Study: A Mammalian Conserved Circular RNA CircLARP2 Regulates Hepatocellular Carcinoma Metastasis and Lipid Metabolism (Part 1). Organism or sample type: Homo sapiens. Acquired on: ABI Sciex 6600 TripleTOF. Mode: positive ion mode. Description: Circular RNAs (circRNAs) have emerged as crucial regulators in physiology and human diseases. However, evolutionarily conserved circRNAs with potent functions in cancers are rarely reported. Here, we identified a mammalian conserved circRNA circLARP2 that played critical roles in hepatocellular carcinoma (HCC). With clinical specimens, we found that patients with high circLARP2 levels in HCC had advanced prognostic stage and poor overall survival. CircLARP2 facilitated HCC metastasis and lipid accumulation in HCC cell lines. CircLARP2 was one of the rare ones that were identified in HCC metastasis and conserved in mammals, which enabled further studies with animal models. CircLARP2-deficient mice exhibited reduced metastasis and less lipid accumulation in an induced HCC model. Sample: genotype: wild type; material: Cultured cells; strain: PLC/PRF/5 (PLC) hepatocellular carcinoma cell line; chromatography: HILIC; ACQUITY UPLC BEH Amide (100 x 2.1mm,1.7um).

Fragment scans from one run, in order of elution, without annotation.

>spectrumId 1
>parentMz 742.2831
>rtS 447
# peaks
• 276.1107, 12
• 426.9705, 12
• 498.1927, 12
• 498.2272, 12
• 623.2055, 12
• 623.2266, 12
• 641.2461, 24
• 703.3708, 24
• 724.2899, 24
• 733.3376, 12
• 739.9586, 12
• 739.9892, 12
• 740.0350, 12
• 742.2769, 1000
//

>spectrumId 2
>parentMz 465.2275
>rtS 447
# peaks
• 129.0991, 200
• 204.0804, 200
• 245.1161, 400
• 245.1293, 400
• 262.1511, 1000
//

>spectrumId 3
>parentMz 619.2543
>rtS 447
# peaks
• 161.0907, 38
• 171.1119, 114
• 199.1065, 38
• 233.1159, 114
• 245.0765, 76
• 258.1011, 38
• 288.1096, 76
• 288.1310, 76
• 316.1197, 504
• 341.1409, 38
• 341.1591, 38
• 357.1435, 38
• 357.1727, 38
• 357.1887, 38
• 369.1371, 76
• 385.9941, 38
• 387.1379, 1000
• 388.1505, 38
• 458.2047, 38
• 473.1815, 38
• 473.1968, 38
• 486.2061, 114
• 486.2495, 76
//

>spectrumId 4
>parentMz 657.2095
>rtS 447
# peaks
• 70.0611, 34
• 156.0811, 34
• 413.1469, 67
• 413.1669, 101
• 496.1688, 34
• 524.1700, 34
• 542.2431, 34
• 639.2161, 34
• 657.2115, 1000
//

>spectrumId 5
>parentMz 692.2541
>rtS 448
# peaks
• 70.0635, 76
• 402.1953, 76
• 475.1920, 152
• 657.2115, 152
• 657.2511, 76
• 692.2610, 1000
//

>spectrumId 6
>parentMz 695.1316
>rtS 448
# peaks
• 136.0527, 70
• 136.0641, 140
• 348.0692, 1000
• 566.2462, 35
• 589.3218, 35
//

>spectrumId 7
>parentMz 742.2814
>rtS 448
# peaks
• 70.0658, 38
• 387.1738, 19
• 426.9736, 19
• 498.2023, 38
• 498.2306, 19
• 623.2022, 19
• 635.3282, 19
• 641.2108, 19
• 641.2499, 57
• 703.8519, 19
• 739.9780, 38
• 742.2924, 1000
//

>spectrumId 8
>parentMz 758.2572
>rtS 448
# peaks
• 70.0635, 52
• 120.0694, 52
• 148.0620, 105
• 245.1183, 52
• 281.0526, 52
• 355.0672, 52
• 429.0639, 52
• 442.9451, 52
• 503.0852, 52
• 514.2154, 52
• 555.3348, 52
• 586.0277, 52
• 646.0128, 52
• 742.2580, 105
• 742.2886, 157
• 746.4253, 52
• 758.2659, 1000
//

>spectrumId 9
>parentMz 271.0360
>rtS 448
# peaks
• 81.0468, 62
• 83.0593, 31
• 93.0436, 62
• 93.0504, 31
• 110.0746, 1000
• 136.0822, 31
• 156.0723, 31
• 156.0811, 31
• 181.1026, 31
• 253.0935, 31
//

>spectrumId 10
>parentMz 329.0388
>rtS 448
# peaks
• 70.0670, 351
• 72.0809, 117
• 81.0304, 117
• 84.0560, 585
• 98.9844, 234
• 110.0717, 117
• 116.0660, 117
• 134.0603, 117
• 134.0734, 117
• 136.0871, 351
• 151.0919, 468
• 162.0570, 117
• 173.0881, 117
• 180.0696, 117
• 197.0990, 1000
• 228.0290, 117
• 254.1633, 117
• 265.1264, 117
//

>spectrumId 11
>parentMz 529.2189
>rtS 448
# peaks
• 175.1203, 250
• 178.0576, 250
• 180.0809, 1000
• 206.0464, 250
• 272.1347, 250
• 272.1510, 500
• 272.1649, 250
• 383.6647, 250
• 511.2657, 250
• 512.2767, 250
• 529.2203, 500
//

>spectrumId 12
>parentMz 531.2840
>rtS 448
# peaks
• 70.0647, 93
• 180.0903, 93
• 184.0684, 1000
• 344.1791, 93
• 513.2726, 93
• 514.2664, 185
//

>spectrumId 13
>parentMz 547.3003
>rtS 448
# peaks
• 70.0635, 322
• 120.0771, 322
• 129.0959, 161
• 175.1073, 161
• 258.1372, 322
• 276.1318, 483
• 276.1412, 161
• 276.1645, 161
• 296.9612, 161
• 302.0951, 161
• 389.2421, 161
• 450.0178, 161
• 503.2239, 161
• 511.3039, 161
• 529.2882, 161
• 547.3039, 1000
//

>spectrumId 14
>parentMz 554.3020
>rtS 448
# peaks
• 70.0658, 200
• 97.0257, 200
• 126.0565, 200
• 174.0527, 200
• 175.1259, 200
• 206.0484, 200
• 326.1620, 200
• 383.1694, 200
• 404.9958, 400
• 405.0184, 600
• 439.1971, 200
• 468.2548, 400
• 468.2913, 200
• 496.2283, 200
• 496.2784, 400
• 554.3087, 1000
//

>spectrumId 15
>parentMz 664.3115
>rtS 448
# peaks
• 97.0285, 44
• 136.0625, 659
• 232.0829, 436
• 316.1222, 44
• 348.0692, 58
• 387.1628, 100
• 410.0224, 44
• 428.0312, 1000
• 444.0934, 114
• 486.2030, 58
• 486.2216, 73
• 524.0574, 767
• 542.0730, 230
• 664.3202, 44
//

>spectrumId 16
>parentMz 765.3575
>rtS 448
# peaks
• 387.1490, 750
• 387.1738, 250
• 405.1740, 250
• 486.2247, 1000
• 557.7814, 250
• 601.2599, 250
• 653.0573, 250
• 653.1039, 250
• 702.2944, 500
• 702.3131, 500
• 720.2983, 250
//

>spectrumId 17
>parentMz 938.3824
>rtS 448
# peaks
• 779.4307, 56
• 920.3477, 56
• 920.4074, 111
• 921.3328, 222
• 921.3712, 313
• 921.4053, 111
• 935.4578, 56
• 938.3741, 1000
//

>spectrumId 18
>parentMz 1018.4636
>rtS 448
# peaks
• 348.0666, 40
• 843.4524, 40
• 938.3267, 40
• 1018.4785, 1000
//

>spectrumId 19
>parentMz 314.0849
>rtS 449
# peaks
• 70.0647, 1000
• 198.0689, 1000
//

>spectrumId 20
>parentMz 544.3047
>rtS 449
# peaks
• 70.0635, 177
• 110.0702, 177
• 129.0991, 709
• 136.0543, 177
• 136.0658, 354
• 169.1051, 177
• 171.1156, 177
• 175.1110, 177
• 181.0818, 177
• 200.1429, 177
• 218.1358, 354
• 218.1545, 532
• 227.0942, 177
• 234.1082, 177
• 289.1863, 177
• 296.1360, 177
• 297.1816, 532
• 309.1578, 354
• 327.1526, 354
• 327.1678, 532
• 327.1830, 354
• 386.2399, 1000
• 386.2758, 354
• 425.1782, 354
• 430.0571, 354
• 473.2550, 354
• 526.2763, 532
• 526.3118, 354
//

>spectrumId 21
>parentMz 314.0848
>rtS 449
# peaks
• 92.0581, 500
• 100.0680, 500
• 198.0729, 1000
• 226.0662, 500
• 296.0901, 1000
//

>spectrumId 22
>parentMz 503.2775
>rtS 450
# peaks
• 70.0670, 500
• 104.0499, 500
• 136.0625, 1000
• 156.0776, 500
• 237.0155, 500
• 262.0943, 500
• 300.0421, 500
• 300.0616, 1000
//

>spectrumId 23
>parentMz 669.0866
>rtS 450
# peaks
• 70.0670, 72
• 72.0773, 36
• 86.0948, 36
• 104.0513, 72
• 112.0487, 72
• 119.0062, 36
• 134.0294, 36
• 346.0430, 1000
• 413.2069, 36
• 456.2487, 36
• 457.0625, 36
• 464.9402, 36
• 464.9765, 72
• 545.2874, 36
• 558.2196, 36
• 651.3742, 36
• 669.0807, 36
//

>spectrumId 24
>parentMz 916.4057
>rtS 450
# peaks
• 258.1079, 333
• 431.1885, 333
• 431.2148, 333
• 486.1814, 333
• 659.2629, 333
• 659.3243, 1000
• 659.3387, 333
• 667.2791, 333
• 737.3963, 333
• 748.3193, 333
• 766.3242, 333
• 766.3787, 333
• 783.3588, 666
• 783.3982, 333
• 824.3845, 666
• 859.3903, 666
• 859.8970, 333
• 859.9218, 666
• 859.9465, 666
• 898.3387, 333
• 898.3893, 1000
• 898.4398, 666
• 899.3330, 333
• 899.4004, 333
• 907.4423, 333
//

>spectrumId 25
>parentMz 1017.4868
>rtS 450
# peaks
• 843.4280, 23
• 898.3977, 23
• 898.4440, 23
• 916.3705, 23
• 916.3917, 23
• 916.4258, 70
• 916.4428, 23
• 943.4174, 23
• 1008.5161, 23
• 1008.9713, 23
• 1014.3123, 23
• 1017.4923, 1000
//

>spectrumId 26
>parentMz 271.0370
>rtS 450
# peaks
• 81.0392, 33
• 83.0592, 165
• 93.0436, 66
• 95.0564, 33
• 110.0716, 1000
• 136.0870, 33
• 152.0693, 33
• 156.0775, 99
• 190.0530, 66
//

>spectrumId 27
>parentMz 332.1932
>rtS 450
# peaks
• 46.0651, 31
• 70.0634, 93
• 71.0620, 31
• 78.0341, 31
• 80.0480, 124
• 81.0367, 62
• 97.0242, 62
• 106.0228, 62
• 112.0426, 93
• 112.0560, 31
• 115.0794, 31
• 115.0915, 31
• 116.0598, 31
• 116.0659, 31
• 123.0594, 477
• 129.1038, 31
• 136.0624, 1000
• 158.0764, 31
• 181.1081, 62
• 203.1539, 62
• 225.0952, 31
• 287.1608, 31
• 330.0485, 31
//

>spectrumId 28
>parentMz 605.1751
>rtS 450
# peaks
• 86.0882, 66
• 126.0533, 66
• 138.0447, 66
• 138.0596, 66
• 168.0649, 132
• 186.0756, 132
• 204.0923, 263
• 206.0463, 66
• 224.0654, 132
• 314.0865, 1000
• 442.9507, 132
• 442.9685, 132
• 466.7474, 66
• 552.2953, 66
• 561.1945, 66
• 587.1538, 66
• 605.1801, 328
//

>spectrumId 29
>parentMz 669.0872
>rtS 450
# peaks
• 72.0761, 31
• 327.9966, 31
• 342.1666, 31
• 346.0427, 1000
• 444.0013, 31
• 457.0621, 31
• 465.9523, 31
• 540.0297, 31
• 651.2374, 31
//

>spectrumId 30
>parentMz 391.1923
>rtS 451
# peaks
• 70.0634, 500
• 71.0846, 250
• 84.0740, 250
• 129.0958, 250
• 136.0657, 250
• 147.1110, 250
• 149.0193, 1000
• 149.0313, 500
• 157.0991, 250
• 175.1071, 250
• 175.1201, 250
• 276.1597, 750
• 276.1760, 500
//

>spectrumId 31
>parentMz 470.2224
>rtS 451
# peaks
• 70.0681, 667
• 101.0713, 333
• 110.0701, 333
• 136.0558, 333
• 199.0965, 333
• 213.1153, 333
• 226.1146, 667
• 227.1025, 1000
• 241.0867, 333
• 355.1463, 333
//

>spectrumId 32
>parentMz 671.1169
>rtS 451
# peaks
• 129.1038, 163
• 136.0608, 490
• 324.0512, 327
• 324.0613, 163
• 346.0427, 163
• 346.9713, 163
• 347.0341, 327
• 347.0499, 327
• 348.0506, 650
• 348.0742, 1000
• 348.1083, 327
• 536.3232, 163
• 543.1888, 163
• 543.2051, 163
//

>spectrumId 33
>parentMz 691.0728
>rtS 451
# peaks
• 70.0623, 603
• 346.0166, 201
• 346.0401, 201
• 346.0610, 201
• 368.0226, 1000
• 392.1666, 201
• 447.9778, 201
• 671.3283, 201
• 671.3720, 201
• 687.5729, 201
• 691.0668, 201
//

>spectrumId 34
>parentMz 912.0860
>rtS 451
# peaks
• 324.0486, 112
• 346.0375, 1000
• 346.0636, 112
• 426.9849, 336
• 488.2436, 112
• 508.1151, 224
• 589.0315, 224
• 597.2828, 112
• 670.0473, 112
• 670.0800, 224
• 691.3217, 112
• 749.9802, 224
• 750.0225, 605
• 750.0572, 557
• 750.0995, 112
• 912.0953, 336
//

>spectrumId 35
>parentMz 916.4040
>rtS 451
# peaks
• 324.0512, 26
• 348.0716, 26
• 349.0501, 26
• 350.0643, 26
• 350.0932, 52
• 431.2085, 105
• 431.2348, 52
• 468.2027, 26
• 469.1701, 26
• 486.1995, 26
• 530.2387, 26
• 659.2912, 79
• 659.3309, 79
• 659.3417, 26
• 748.3225, 26
• 765.3397, 26
• 765.3669, 26
• 766.3196, 26
• 766.3585, 26
• 783.3149, 26
• 783.3582, 26
• 783.4014, 52
• 859.3524, 26
• 898.3422, 26
• 898.3885, 105
• 898.4306, 52
• 899.4080, 52
• 916.4037, 1000
//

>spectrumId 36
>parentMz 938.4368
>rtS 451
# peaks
• 112.0486, 30
• 324.0537, 30
• 589.0042, 30
• 614.1561, 30
• 615.1456, 30
• 647.0592, 30
• 647.1092, 89
• 647.1378, 89
• 916.3441, 60
• 916.4377, 30
• 920.3300, 30
• 920.3939, 30
• 921.3065, 60
• 921.3448, 60
• 921.3875, 89
• 938.4379, 1000
//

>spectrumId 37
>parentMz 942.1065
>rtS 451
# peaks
• 136.0575, 80
• 289.0188, 13
• 307.0289, 13
• 307.0437, 27
• 330.0664, 93
• 403.0522, 13
• 501.0225, 13
• 556.1294, 13
• 595.0320, 27
• 613.0492, 67
• 613.0944, 13
• 627.3234, 13
• 636.0469, 13
• 636.0859, 13
• 693.0038, 13
• 693.0371, 13
• 789.0082, 27
• 789.0516, 40
• 789.1030, 13
• 807.0142, 40
• 807.0500, 27
• 807.0660, 27
• 807.0980, 27
• 924.0511, 13
• 924.1152, 27
• 939.1397, 13
• 939.1914, 13
• 942.1135, 1000
//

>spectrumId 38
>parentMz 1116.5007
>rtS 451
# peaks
• 942.0531, 58
• 942.0746, 58
• 942.1005, 58
• 1113.0485, 58
• 1113.1141, 58
• 1116.5016, 1000
//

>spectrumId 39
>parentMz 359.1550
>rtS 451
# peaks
• 70.0647, 1000
• 84.0753, 67
• 110.0658, 67
• 129.0991, 67
• 133.0648, 67
• 136.0658, 135
• 179.0622, 67
• 199.1006, 270
• 199.1204, 135
• 227.0603, 67
• 227.0793, 67
• 240.0930, 67
• 244.0875, 135
• 244.1007, 67
• 244.1380, 67
• 244.1644, 135
• 247.1045, 67
• 254.1655, 67
• 357.2284, 67
• 359.1512, 135
//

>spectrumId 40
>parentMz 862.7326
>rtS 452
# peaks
• 344.1217, 333
• 415.1200, 333
• 415.1458, 333
• 426.9822, 333
• 472.1794, 667
• 543.1793, 333
• 543.2120, 1000
• 543.2317, 667
• 543.2415, 333
• 614.2192, 667
• 614.2679, 667
• 671.2595, 667
• 671.2814, 333
• 728.2778, 333
• 824.4004, 333
• 824.9129, 333
• 856.7267, 667
• 856.7679, 333
• 857.0394, 333
//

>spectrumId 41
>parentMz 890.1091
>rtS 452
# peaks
• 112.0471, 188
• 324.0640, 891
• 426.9735, 94
• 565.8884, 94
• 566.8749, 94
• 728.0502, 1000
• 728.1223, 94
//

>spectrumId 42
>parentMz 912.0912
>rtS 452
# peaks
• 345.9358, 201
• 346.0325, 804
• 346.0638, 402
• 426.9880, 402
• 508.0489, 201
• 508.0742, 402
• 508.0964, 201
• 589.0421, 402
• 589.0591, 402
• 611.0263, 201
• 670.0477, 402
• 670.0914, 402
• 750.0230, 1000
• 750.0768, 799
//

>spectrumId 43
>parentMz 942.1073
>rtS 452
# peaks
• 97.0257, 9
• 136.0592, 93
• 227.0624, 9
• 289.0190, 9
• 307.0341, 18
• 330.0564, 109
• 403.0383, 18
• 421.0418, 18
• 421.0591, 18
• 421.0706, 9
• 483.0043, 9
• 501.0071, 9
• 501.0354, 18
• 556.1165, 18
• 595.0667, 9
• 613.0530, 50
• 636.0544, 9
• 636.1040, 18
• 636.1217, 9
• 693.0079, 27
• 693.0301, 27
• 789.0126, 27
• 789.0640, 53
• 806.9987, 18
• 807.0466, 27
• 924.0474, 18
• 924.0944, 35
• 942.1097, 1000
//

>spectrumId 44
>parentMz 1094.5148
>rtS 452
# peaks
• 874.3463, 250
• 874.3879, 250
• 874.4170, 250
• 942.0752, 1000
• 942.0968, 250
• 942.1658, 250
• 957.4011, 250
• 975.4601, 250
• 975.5172, 250
• 1091.0822, 250
• 1091.1703, 500
//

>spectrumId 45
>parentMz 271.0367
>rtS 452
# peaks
• 59.0613, 158
• 70.0599, 79
• 83.0618, 236
• 93.0382, 79
• 110.0702, 1000
• 113.0011, 79
• 186.0163, 79
• 253.1024, 79
//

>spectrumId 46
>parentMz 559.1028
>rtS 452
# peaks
• 70.0658, 56
• 136.0576, 586
• 180.0884, 56
• 348.0639, 1000
//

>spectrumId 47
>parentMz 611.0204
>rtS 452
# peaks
• 70.0705, 63
• 221.0844, 63
• 222.9164, 63
• 286.9919, 126
• 336.9388, 63
• 350.9853, 63
• 355.0698, 126
• 368.9777, 63
• 368.9966, 126
• 426.9648, 63
• 426.9822, 63
• 427.0171, 63
• 448.9572, 1000
• 611.0263, 189
//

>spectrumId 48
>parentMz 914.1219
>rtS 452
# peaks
• 136.0510, 53
• 348.0692, 1000
• 426.9880, 107
• 427.0026, 53
• 510.1003, 53
• 510.1288, 160
• 510.1574, 53
• 589.0250, 53
• 590.0281, 53
• 751.0201, 53
• 752.0255, 160
• 752.0563, 107
• 752.0988, 53
• 914.1171, 53
//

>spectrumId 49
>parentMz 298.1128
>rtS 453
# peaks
• 74.0266, 34
• 84.0431, 34
• 85.0367, 57
• 92.0177, 45
• 113.0340, 45
• 122.0266, 123
• 130.0492, 190
• 131.0495, 74
• 136.0608, 1000
• 177.0278, 262
• 177.9938, 34
• 235.0142, 34
//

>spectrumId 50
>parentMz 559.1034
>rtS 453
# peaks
• 136.0625, 531
• 180.0809, 102
• 180.0979, 102
• 212.0377, 41
• 347.0003, 41
• 348.0692, 1000
//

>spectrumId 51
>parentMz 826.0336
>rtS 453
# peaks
• 97.0270, 178
• 176.9941, 32
• 227.0645, 32
• 274.9515, 32
• 274.9818, 63
• 292.9718, 32
• 292.9910, 79
• 307.0341, 79
• 325.0260, 32
• 325.0361, 32
• 405.0099, 1000
• 419.1869, 47
• 419.2013, 32
• 484.9705, 328
• 501.0291, 93
• 501.0511, 63
• 674.4161, 32
• 678.9561, 32
• 678.9927, 47
• 696.9569, 32
• 697.0015, 32
• 700.9060, 32
• 711.0204, 63
• 711.0616, 47
• 809.0198, 995
//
